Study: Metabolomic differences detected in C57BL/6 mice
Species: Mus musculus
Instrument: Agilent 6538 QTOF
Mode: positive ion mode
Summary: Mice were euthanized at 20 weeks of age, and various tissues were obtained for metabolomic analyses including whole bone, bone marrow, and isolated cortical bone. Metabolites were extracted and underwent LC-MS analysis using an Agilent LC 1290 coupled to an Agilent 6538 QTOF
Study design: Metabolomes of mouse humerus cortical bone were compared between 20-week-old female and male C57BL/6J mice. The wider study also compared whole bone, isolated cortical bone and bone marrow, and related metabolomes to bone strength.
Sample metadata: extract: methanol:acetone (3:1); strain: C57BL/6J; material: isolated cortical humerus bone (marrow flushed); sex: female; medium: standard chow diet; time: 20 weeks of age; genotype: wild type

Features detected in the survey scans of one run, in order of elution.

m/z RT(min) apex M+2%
1083.725 2.60 2.3e3 -
504.320 2.60 2.3e3 -
554.863 2.60 2.2e3 -
353.910 2.60 2.0e3 -
1066.738 2.60 1.9e3 -
1518.659 2.60 1.7e3 -
1000.665 2.60 1.6e3 -
1237.715 2.60 1.4e3 -
972.635 2.62 5.7e3 -
1008.772 2.62 5.6e3 -
625.863 2.62 5.2e3 -
923.797 2.62 5.1e3 -
557.874 2.62 4.5e3 -
534.282 2.62 4.5e3 -
693.843 2.62 4.4e3 -
642.847 2.62 3.9e3 -
540.878 2.62 3.8e3 -
574.865 2.62 3.7e3 -
489.298 2.62 3.6e3 -
709.810 2.62 3.4e3 -
726.802 2.62 3.4e3 -
437.867 2.62 3.2e3 -
1229.728 2.62 3.0e3 -
254.244 2.62 2.9e3 -
846.808 2.62 2.6e3 -
223.140 2.62 2.6e3 -
914.791 2.62 2.4e3 -
1033.775 2.62 2.3e3 -
999.768 2.62 2.2e3 -
111.088 2.62 2.1e3 -
1101.751 2.62 1.9e3 -
1202.703 2.62 1.9e3 -
624.837 2.62 1.8e3 -
1433.685 2.62 1.8e3 -
1050.764 2.62 1.8e3 -
1084.749 2.62 1.6e3 -
1134.718 2.62 1.6e3 -
1219.707 2.62 1.5e3 -
719.843 2.64 7.8e3 -
787.831 2.64 7.4e3 -
566.880 2.64 6.7e3 -
855.812 2.64 6.5e3 -
294.932 2.64 6.0e3 -
625.854 2.64 5.6e3 -
489.882 2.64 5.0e3 -
685.350 2.64 4.8e3 -
1076.762 2.64 4.7e3 -
518.334 2.64 4.4e3 -
761.839 2.64 4.1e3 -
336.925 2.64 4.1e3 -
282.277 2.64 3.7e3 -
421.896 2.64 3.6e3 -
641.833 2.64 3.6e3 -
608.866 2.64 3.0e3 -
404.912 2.64 2.8e3 -
202.175 2.64 2.8e3 -
268.257 2.64 2.6e3 -
930.771 2.64 2.6e3 -
845.785 2.64 2.4e3 -
146.115 2.64 2.3e3 -
676.854 2.64 2.2e3 -
993.565 2.64 2.2e3 -
897.801 2.64 2.2e3 -
1045.575 2.64 2.2e3 -
744.839 2.64 2.2e3 -
127.118 2.64 2.0e3 -
998.755 2.64 2.0e3 -
965.787 2.64 1.9e3 -
370.382 2.64 1.8e3 -
820.802 2.64 1.6e3 -
163.125 2.64 1.6e3 -
948.781 2.64 1.5e3 -
1118.756 2.64 1.4e3 -
1169.743 2.64 1.4e3 -
990.767 2.64 1.2e3 -
940.789 2.66 6.6e3 -
499.808 2.66 4.8e3 -
234.976 2.66 4.0e3 -
509.284 2.66 3.9e3 -
761.829 2.66 3.3e3 -
1059.768 2.66 3.3e3 -
777.799 2.66 2.9e3 -
641.825 2.66 2.9e3 -
472.898 2.66 2.8e3 -
212.997 2.66 2.8e3 -
778.818 2.66 2.5e3 -
352.890 2.66 2.4e3 -
924.638 2.66 2.1e3 -
233.911 2.66 2.1e3 -
888.792 2.66 1.9e3 -
675.814 2.66 1.8e3 -
190.140 2.66 1.6e3 -
1236.696 2.66 1.6e3 -
710.839 2.69 3.9e3 -
336.918 2.69 3.5e3 -
605.267 2.69 3.0e3 -
461.188 2.69 3.0e3 -
338.958 2.69 3.0e3 -
484.279 2.69 2.9e3 -
1015.740 2.69 2.1e3 -
